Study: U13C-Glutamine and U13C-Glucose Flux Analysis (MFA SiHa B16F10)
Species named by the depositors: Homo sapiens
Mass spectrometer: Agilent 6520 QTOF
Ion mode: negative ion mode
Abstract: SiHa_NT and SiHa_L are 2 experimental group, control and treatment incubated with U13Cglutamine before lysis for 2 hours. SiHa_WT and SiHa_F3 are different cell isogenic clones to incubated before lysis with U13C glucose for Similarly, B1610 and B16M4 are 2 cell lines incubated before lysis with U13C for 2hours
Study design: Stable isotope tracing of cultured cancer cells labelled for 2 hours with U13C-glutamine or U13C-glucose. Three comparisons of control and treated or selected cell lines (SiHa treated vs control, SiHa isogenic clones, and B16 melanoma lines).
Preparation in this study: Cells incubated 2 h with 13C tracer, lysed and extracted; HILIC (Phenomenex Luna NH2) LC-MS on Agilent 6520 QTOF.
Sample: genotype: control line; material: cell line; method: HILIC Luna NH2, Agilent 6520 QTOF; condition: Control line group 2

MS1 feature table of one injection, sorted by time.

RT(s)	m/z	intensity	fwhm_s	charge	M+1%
1425	486.799	1.2e3	16	-	-
1426	459.830	1.7e3	199	-	-
1426	614.783	1.5e3	139	-	-
1426	561.815	1.5e3	26	-	-
1426	286.913	1.4e3	59	-	-
1426	417.871	1.3e3	99	-	-
1428	362.898	1.4e3	45	-	-
1428	375.848	1.2e3	37	-	-
1429	196.907	3.7e3	142	-	-
1429	355.856	1.4e3	62	-	-
1430	614.787	1.5e3	8	-	-
1430	556.803	1.3e3	58	-	-
1430	296.880	1.3e3	10	-	-
1431	551.812	2.2e3	43	-	-
1432	654.749	1.3e3	28	-	-
1433	590.766	1.4e3	162	-	-
1435	285.094	1.3e3	12	-	-
1435	450.787	1.3e3	9	-	-
1437	198.956	1.3e3	6	-	-
1438	276.930	1.5e3	15	-	-
1440	392.850	2.9e3	270	1	28
1440	276.881	2.9e3	86	-	-
1440	837.746	1.2e3	209	-	-
1441	332.883	3.3e3	258	1	27
1441	655.793	3.2e3	299	-	-
1441	516.846	1.4e3	8	-	-
1441	659.789	1.2e3	188	-	-
1442	195.939	1.2e3	150	-	-
1443	319.887	1.8e3	32	-	-
1443	272.884	1.8e3	42	-	-
1443	561.812	1.5e3	15	-	-
1443	196.996	1.5e3	8	-	-
1443	208.072	1.4e3	47	-	-
1443	355.858	1.4e3	32	-	-
1444	516.798	1.9e3	8	-	-
1445	581.814	2.1e3	227	-	-
1445	348.863	1.3e3	4	-	-
1446	296.882	1.8e3	34	-	-
1446	345.014	1.6e3	57	-	-
1446	313.900	1.3e3	49	-	-
1446	198.953	1.2e3	18	-	-
1447	176.935	2.7e3	13	-	-
1447	434.833	1.6e3	44	-	-
1447	390.821	1.2e3	17	-	-
1448	373.866	1.5e3	133	-	-
1448	698.760	1.4e3	40	-	-
1449	390.815	1.3e3	12	-	-
1449	312.837	1.1e3	11	-	-
1450	838.744	1.9e3	274	-	-
1450	450.781	1.2e3	11	-	-
1451	637.786	2.8e3	303	-	-
1451	640.782	2.6e3	282	-	-
1451	175.958	1.7e3	101	-	-
1452	285.048	2.4e3	111	-	-
1452	348.860	1.8e3	16	-	-
1452	176.978	1.4e3	31	-	-
1452	562.818	1.2e3	10	-	-
1454	330.897	1.6e3	32	-	-
1454	193.056	1.3e3	45	-	-
1455	285.097	1.3e3	28	-	-
1457	192.904	2.4e3	68	-	-
1457	839.744	1.3e3	278	-	-
1458	654.747	1.5e3	9	-	-
1458	632.789	1.2e3	97	-	-
1459	320.887	1.6e3	21	-	-
1459	701.798	1.3e3	24	-	-
1459	356.856	1.3e3	9	-	-
1459	514.946	1.2e3	98	-	-
1460	196.996	1.2e3	11	-	-
1461	672.752	1.9e3	70	-	-
1461	778.772	1.2e3	115	-	-
1462	699.790	1.6e3	166	-	-
1463	561.810	1.5e3	151	-	-
1464	275.882	3.2e3	211	-	-
1464	198.954	1.2e3	10	-	-
1466	192.903	2.1e3	9	-	-
1466	168.965	1.8e3	50	-	-
1467	674.783	1.5e3	63	-	-
1467	216.918	1.3e3	72	-	-
1468	408.828	2.0e3	19	-	-
1468	177.041	1.4e3	47	-	-
1468	598.823	1.4e3	19	-	-
1469	254.956	1.9e3	33	-	-
1469	174.058	1.8e3	76	-	-
1470	864.737	1.7e3	257	-	-
1470	348.863	1.6e3	10	-	-
1470	356.998	1.3e3	15	-	-
1470	195.036	1.1e3	6	-	-
1471	759.769	2.3e3	279	-	-
1471	340.896	1.8e3	52	-	-
1471	705.992	1.5e3	120	-	-
1471	345.011	1.4e3	7	-	-
1471	717.760	1.3e3	187	-	-
1471	362.898	1.2e3	47	-	-
1472	355.856	1.3e3	24	-	-
1473	276.883	2.9e3	30	-	-
1473	762.765	1.6e3	258	-	-
1473	654.756	1.3e3	42	-	-
1474	272.885	1.5e3	12	-	-
1474	556.807	1.3e3	18	-	-
